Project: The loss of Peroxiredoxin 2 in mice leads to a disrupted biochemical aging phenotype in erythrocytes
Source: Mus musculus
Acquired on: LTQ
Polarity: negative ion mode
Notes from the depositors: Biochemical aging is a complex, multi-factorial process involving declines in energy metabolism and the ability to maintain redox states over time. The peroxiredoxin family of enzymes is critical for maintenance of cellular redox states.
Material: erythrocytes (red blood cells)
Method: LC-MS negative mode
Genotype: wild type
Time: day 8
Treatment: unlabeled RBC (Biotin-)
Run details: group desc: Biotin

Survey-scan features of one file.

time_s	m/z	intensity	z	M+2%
305	464.4	1.6e3	-	-
305	425.9	1.5e3	-	-
305	479.2	1.5e3	-	-
305	669.5	1.3e3	-	-
305	299.3	1.4e4	-	-
305	311.3	9.3e3	-	-
305	312.5	5.9e3	-	-
305	714.1	3.5e3	-	-
305	388.5	2.7e3	-	-
305	415.1	2.6e3	-	-
305	544.4	2.5e3	-	-
305	715.4	2.5e3	-	-
305	428.8	2.4e3	-	-
305	461.5	2.1e3	-	-
305	416.1	1.6e3	-	-
305	796.4	1.5e3	-	-
305	218.2	4.0e3	-	-
305	582.3	2.8e3	-	-
305	871.2	2.3e3	-	-
305	576.4	2.1e3	-	-
305	387.9	1.9e3	-	-
305	698.3	1.8e3	-	-
305	586.7	1.6e3	-	-
305	503.4	1.4e3	-	-
306	266.4	1.3e4	-	-
306	275.0	5.7e3	-	-
306	472.2	1.9e3	-	-
306	778.5	1.7e3	-	-
306	122.3	1.3e4	-	-
306	206.3	1.0e4	-	-
306	376.8	8.1e3	-	-
306	456.2	4.7e3	-	-
306	348.8	4.0e3	-	-
306	374.1	3.9e3	-	-
306	424.7	3.2e3	-	-
306	390.3	2.8e3	-	-
306	427.9	2.5e3	-	-
306	436.3	2.1e3	-	-
306	321.4	1.9e3	-	-
306	579.3	1.9e3	-	-
306	519.3	1.8e3	-	-
306	506.2	1.7e3	-	-
306	860.4	1.6e3	-	-
306	473.2	1.6e3	-	-
307	337.5	1.4e4	-	-
307	728.3	9.3e3	1	23
307	336.1	6.0e3	-	-
307	233.1	5.4e3	-	-
307	374.5	4.7e3	-	-
307	314.4	3.3e3	-	-
307	400.7	3.1e3	-	-
307	833.6	2.7e3	-	-
307	366.5	2.5e3	-	-
307	848.3	2.4e3	-	-
307	857.8	2.3e3	-	-
307	494.3	2.0e3	-	-
307	324.3	1.8e3	-	-
307	666.3	1.4e3	-	-
307	829.6	1.3e3	-	-
307	360.6	5.0e3	-	-
307	142.3	3.7e3	-	-
307	471.3	2.2e3	-	-
307	699.4	1.8e3	-	-
307	719.5	1.6e3	-	-
307	702.4	1.6e3	-	-
307	570.9	1.6e3	-	-
307	884.7	1.4e3	-	-
307	556.1	1.4e3	-	-
307	836.7	1.4e3	-	-
308	156.3	5.2e3	-	-
308	524.6	5.1e3	-	-
308	322.6	2.8e3	-	-
308	478.4	1.9e3	-	-
308	584.1	1.8e3	-	-
308	526.0	1.6e3	-	-
308	805.3	1.3e3	-	-
308	357.0	1.5e4	1	-
308	111.2	5.3e3	-	-
308	437.4	2.8e3	-	-
308	420.7	2.4e3	-	-
308	547.2	2.0e3	-	-
308	516.8	1.7e3	-	-
308	662.2	1.7e3	-	-
308	718.3	1.3e3	-	-
308	292.2	1.0e4	-	-
308	363.7	8.2e3	-	-
308	286.7	4.2e3	-	-
308	393.1	3.3e3	-	-
308	546.4	2.6e3	-	-
308	415.4	2.2e3	-	-
308	734.2	2.1e3	-	-
308	449.6	2.0e3	-	-
308	466.3	1.5e3	-	-
309	376.3	1.1e4	-	-
309	389.2	7.8e3	-	-
309	764.3	7.3e3	1	24
309	438.3	2.8e3	-	-
309	830.4	2.4e3	-	-
309	846.1	2.2e3	-	-
309	522.4	1.9e3	-	-
309	861.2	1.5e3	1	-
309	390.0	1.6e4	1	-
309	712.2	3.7e3	1	-
309	502.2	3.3e3	-	-
309	563.2	2.0e3	-	-
310	432.3	6.2e3	-	-
310	424.1	5.6e3	-	-
310	531.1	4.6e3	-	-
310	476.0	4.5e3	-	-
310	808.0	4.2e3	-	-
310	154.2	4.0e3	-	-
310	337.1	3.5e3	-	-
310	429.2	2.9e3	-	-
310	728.3	2.5e3	-	-
310	555.2	1.9e3	-	-
310	874.2	1.5e3	-	-
310	377.3	8.6e3	-	-
310	379.4	8.3e3	-	-
310	224.3	4.3e3	-	-
310	463.2	3.9e3	-	-
310	140.3	3.5e3	-	-
310	714.4	1.9e3	-	-
310	881.9	1.7e3	-	-
311	266.4	1.6e4	-	-
311	756.3	1.5e4	1	14
311	726.3	1.5e4	-	-
311	291.2	1.4e4	-	-
311	265.3	1.2e4	-	-
311	656.3	6.4e3	1	-
311	430.4	5.1e3	-	-
311	472.5	3.6e3	-	-
311	870.1	3.3e3	-	-
311	351.4	3.2e3	-	-
311	240.2	2.3e3	-	-
311	675.4	2.3e3	-	-
311	580.9	2.0e3	-	-
311	779.4	1.7e3	-	-
311	212.2	7.3e3	-	-
311	370.5	6.5e3	-	-
311	487.4	3.9e3	-	-
311	555.8	3.4e3	-	-
311	308.3	3.2e3	-	-
311	110.2	3.0e3	-	-
311	449.2	2.2e3	-	-
311	561.8	1.7e3	-	-
311	514.4	1.7e3	-	-
311	735.4	1.5e3	-	-
311	429.9	9.0e3	-	-
311	416.3	7.3e3	-	-
311	457.4	4.6e3	-	-
311	574.6	3.8e3	-	-
311	454.6	3.4e3	-	-
311	490.2	3.0e3	-	-
311	844.1	2.9e3	-	-
311	508.0	2.7e3	-	-
311	770.1	1.7e3	-	-
312	793.9	6.8e3	-	-
312	338.3	6.0e3	-	-
312	461.3	5.0e3	-	-
312	160.1	3.7e3	-	-
312	459.3	3.7e3	-	-
312	584.3	3.3e3	-	-
312	488.3	2.8e3	-	-
312	471.6	2.6e3	-	-
312	598.1	1.9e3	-	-
312	593.3	1.8e3	-	-
312	674.5	1.4e3	-	-
312	363.0	1.2e4	-	-
312	221.3	7.6e3	-	-
312	460.4	4.8e3	-	-
312	554.4	4.0e3	-	-
312	288.3	3.9e3	-	-
312	834.3	3.2e3	-	-
312	546.5	1.7e3	-	-
312	470.0	1.6e3	-	-
313	179.1	1.3e4	-	-
313	901.9	5.4e3	-	-
313	807.6	5.3e3	-	-
313	247.2	4.7e3	-	-
313	486.2	3.3e3	-	-
313	578.7	2.4e3	-	-
313	504.2	2.4e3	-	-
313	746.3	2.4e3	-	-
313	748.4	2.3e3	-	-
313	320.5	1.5e4	-	-
313	342.7	7.0e3	-	-
313	245.1	6.4e3	-	-
313	476.3	6.2e3	-	-
313	363.5	4.7e3	-	-
313	465.9	3.0e3	-	-
313	204.6	2.6e3	-	-
313	777.5	2.4e3	-	-
313	667.6	2.3e3	-	-
313	539.2	2.3e3	-	-
313	627.0	2.1e3	-	-
313	846.5	2.0e3	-	-
313	543.5	1.8e3	-	-
313	597.1	1.8e3	-	-
313	611.2	1.4e3	-	-
313	314.4	9.1e3	-	-
313	530.2	5.6e3	-	-
313	125.2	5.5e3	-	-
313	531.5	3.9e3	-	-
313	252.3	3.4e3	-	-
313	856.4	1.5e3	-	-
314	322.5	1.4e4	-	-
314	644.1	8.4e3	-	-
314	518.5	6.2e3	-	-
314	569.1	5.2e3	-	-
314	420.4	5.0e3	-	-
314	830.3	4.8e3	-	-
314	655.3	4.3e3	-	-
314	525.3	3.9e3	-	-
314	492.2	3.5e3	-	-
314	494.8	3.3e3	-	-
314	694.4	3.2e3	-	-
314	568.2	2.4e3	-	-
314	509.3	2.4e3	-	-
314	393.4	8.8e3	1	-
314	423.3	4.2e3	-	-
314	451.4	3.7e3	-	-
314	499.5	3.4e3	-	-
314	493.3	3.2e3	-	-
314	505.0	2.7e3	-	-
314	436.4	2.6e3	-	-
315	454.3	1.4e4	-	-
315	289.1	1.4e4	-	-
315	473.3	1.3e4	-	-
315	441.2	1.1e4	-	-
315	470.9	1.1e4	-	-
315	268.5	1.0e4	-	-
315	477.2	6.7e3	-	-
315	290.3	5.8e3	-	-
315	437.3	4.6e3	-	-
315	560.4	4.5e3	-	-
315	745.3	3.7e3	-	-
315	498.3	2.4e3	-	-
315	689.4	2.1e3	-	-
315	488.0	1.6e4	-	-
315	432.6	1.3e4	-	-
315	262.1	1.2e4	-	-
315	442.4	9.5e3	-	-
315	400.3	9.4e3	-	-
315	310.8	8.1e3	-	-
315	209.1	6.1e3	-	-
315	429.3	5.5e3	-	-
315	237.2	5.3e3	-	-
315	435.1	4.9e3	-	-
315	773.1	4.5e3	-	-
315	422.3	4.4e3	-	-
315	516.1	4.2e3	-	-
315	662.4	3.5e3	-	-
315	862.1	3.4e3	-	-
315	677.5	2.8e3	-	-
315	741.2	2.5e3	-	-
315	709.7	2.4e3	-	-
315	729.2	1.9e3	-	-
315	658.5	1.7e3	-	-
316	479.2	1.4e4	-	-
316	443.1	1.2e4	-	-
316	730.4	1.1e4	-	-
316	791.4	1.1e4	-	-
316	463.1	8.7e3	-	-
316	480.2	8.7e3	1	-
316	375.2	8.5e3	-	-
316	144.3	8.2e3	-	-
316	465.4	7.6e3	-	-
316	392.4	6.4e3	-	-
316	450.5	5.6e3	-	-
316	596.4	4.7e3	-	-
316	484.5	4.6e3	-	-
316	715.0	4.1e3	-	-
316	532.4	3.7e3	-	-
316	706.9	2.9e3	-	-
316	661.0	2.3e3	-	-
316	599.5	2.2e3	-	-
316	228.3	1.5e4	-	-
316	418.2	1.3e4	-	-
316	533.4	1.1e4	-	-
316	559.5	8.7e3	-	-
316	132.2	8.3e3	-	-
316	340.4	7.5e3	-	-
316	452.4	7.1e3	-	-
316	424.6	6.8e3	-	-
316	176.2	6.6e3	-	-
316	425.4	6.3e3	-	-
316	100.2	6.2e3	-	-
316	302.4	5.8e3	-	-
316	421.3	5.0e3	-	-
316	535.4	4.9e3	-	-
316	620.6	4.5e3	-	-
316	348.5	3.9e3	-	-
316	582.3	2.8e3	-	-
316	663.4	2.6e3	-	-
316	556.5	2.0e3	-	-
316	307.1	1.2e4	-	-
316	419.2	9.4e3	-	-
316	464.2	9.4e3	-	-
316	431.2	8.7e3	-	-
316	142.5	6.9e3	-	-
316	792.8	6.6e3	-	-
316	774.4	5.6e3	-	-
316	550.3	4.0e3	-	-
316	835.7	4.0e3	-	-
317	334.5	1.5e4	-	-
317	391.5	1.5e4	-	-
317	369.3	1.4e4	-	-
317	210.5	1.4e4	-	-
317	335.4	1.3e4	-	-
317	273.3	1.1e4	-	-
317	223.2	1.1e4	-	-
317	114.2	1.1e4	-	-
317	818.1	1.0e4	-	-
317	376.1	1.0e4	-	-
317	855.5	1.0e4	-	-
317	492.8	9.5e3	-	-
317	554.3	8.5e3	-	-
317	483.4	8.4e3	-	-
317	388.4	7.7e3	-	-
317	490.7	7.7e3	-	-
317	756.5	7.6e3	-	-
317	854.5	6.9e3	-	-
317	810.7	6.8e3	-	-
317	434.1	6.4e3	-	-
317	846.1	6.4e3	-	-
317	545.1	6.4e3	-	-
317	651.1	5.7e3	-	-
317	519.5	5.5e3	-	-
317	806.2	5.2e3	-	-
317	558.4	4.8e3	-	-
317	594.2	4.2e3	-	-
317	110.2	4.2e3	-	-
317	264.3	1.7e4	-	-
317	148.1	1.6e4	-	-
317	449.5	1.6e4	-	-
317	294.3	1.5e4	-	-
317	561.6	1.4e4	-	-
317	532.1	1.4e4	-	-
317	529.1	1.4e4	-	-
317	337.5	1.4e4	-	-
317	197.2	1.3e4	-	-
317	280.4	1.3e4	-	-
317	130.2	1.3e4	-	-
317	487.3	1.1e4	-	-
317	460.2	1.1e4	-	-
317	523.4	1.1e4	-	-
317	575.3	1.0e4	-	-
317	630.7	1.0e4	-	-
317	580.1	1.0e4	-	-
317	875.7	9.9e3	-	-
317	388.2	9.7e3	-	-
317	350.2	9.1e3	-	-
317	778.3	8.8e3	-	-
317	356.2	8.5e3	-	-
317	220.1	8.3e3	-	-
317	870.2	7.9e3	-	-
317	610.6	7.9e3	-	-
317	565.2	7.6e3	-	-
317	674.6	7.0e3	-	-
317	747.4	6.8e3	-	-
317	744.4	6.7e3	-	-
317	645.6	6.5e3	-	-
317	573.2	6.4e3	-	-
317	711.0	4.7e3	-	-
318	461.1	1.7e4	-	-
318	371.3	1.6e4	-	-
318	161.1	1.5e4	-	-
318	203.1	1.5e4	-	-
318	232.1	1.4e4	-	-
318	470.5	1.2e4	-	-
318	520.5	1.1e4	-	-
318	497.3	1.1e4	-	-
318	874.5	1.0e4	-	-
318	819.3	9.1e3	-	-
318	306.3	9.0e3	-	-
318	521.5	7.1e3	-	-
318	583.5	7.0e3	-	-
318	174.1	6.0e3	-	-
318	612.9	4.4e3	-	-
318	377.2	1.5e4	-	-
318	448.3	1.4e4	-	-
318	471.2	1.1e4	-	-
318	401.2	1.1e4	-	-
318	229.2	9.2e3	-	-
318	461.9	9.0e3	-	-
318	486.6	7.2e3	-	-
318	336.4	5.9e3	-	-
318	763.0	5.5e3	-	-
318	245.9	5.5e3	-	-
318	625.4	4.7e3	1	-
318	805.6	3.7e3	-	-
318	887.6	2.1e3	-	-
318	361.3	1.3e4	-	-
318	144.2	9.8e3	-	-
318	287.4	9.3e3	-	-
318	236.3	6.9e3	-	-
318	788.3	4.2e3	-	-
319	444.4	1.4e4	-	-
319	263.3	1.4e4	-	-
319	818.4	1.2e4	-	-
